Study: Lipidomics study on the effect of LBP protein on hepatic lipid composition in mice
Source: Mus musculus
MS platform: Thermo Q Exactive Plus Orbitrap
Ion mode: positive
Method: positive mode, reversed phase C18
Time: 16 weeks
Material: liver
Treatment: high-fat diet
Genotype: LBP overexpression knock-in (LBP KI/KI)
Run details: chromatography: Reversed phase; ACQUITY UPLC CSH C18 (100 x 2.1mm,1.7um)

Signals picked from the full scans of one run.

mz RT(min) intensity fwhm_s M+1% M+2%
1146.3338 11.73 6.8e5 5 108 95
665.5157 11.73 3.7e5 8 45 -
1175.3459 11.73 1.9e5 5 - -
796.5899 11.75 1.3e6 7 47 12
818.5714 11.75 4.3e5 6 48 -
840.5531 11.75 2.3e5 6 62 -
966.3230 11.75 1.9e5 6 - -
968.3221 11.75 1.6e5 6 - -
691.5318 11.77 9.2e5 7 45 -
686.5764 11.77 5.3e5 6 45 13
778.6214 11.77 4.3e5 7 53 -
707.5057 11.77 3.6e5 7 - -
756.6393 11.77 2.4e5 7 53 -
640.5677 11.77 6.8e4 6 - -
339.9056 11.77 6.3e4 57 - -
761.6574 11.80 1.5e5 7 - -
1484.9286 11.84 7.4e5 7 88 39
1506.9106 11.84 6.4e5 6 79 37
775.9415 11.84 5.0e5 7 100 -
1501.9553 11.84 1.4e5 6 94 -
761.9422 11.84 1.2e5 6 - -
799.6736 11.87 1.1e6 7 47 15
821.6556 11.87 2.4e5 7 50 -
831.6997 11.87 1.8e5 7 48 -
662.5762 11.89 1.2e6 7 44 -
840.6526 11.89 7.3e5 8 54 14
683.5057 11.89 7.0e5 7 41 -
862.6347 11.89 1.1e5 6 - -
780.6363 11.91 8.9e4 14 - -
772.5896 11.94 5.3e5 7 45 -
802.6366 11.94 2.7e5 8 47 -
805.6837 11.94 2.5e5 7 62 -
804.5936 11.94 2.3e5 7 - -
603.4998 11.94 1.9e5 7 - -
863.6306 11.94 1.5e5 8 - -
866.6689 11.94 1.4e5 7 - -
794.5706 11.94 1.4e5 7 49 -
1281.8476 11.94 7.1e4 6 - -
795.6400 11.96 6.6e5 7 49 -
780.5951 11.96 6.3e5 7 51 -
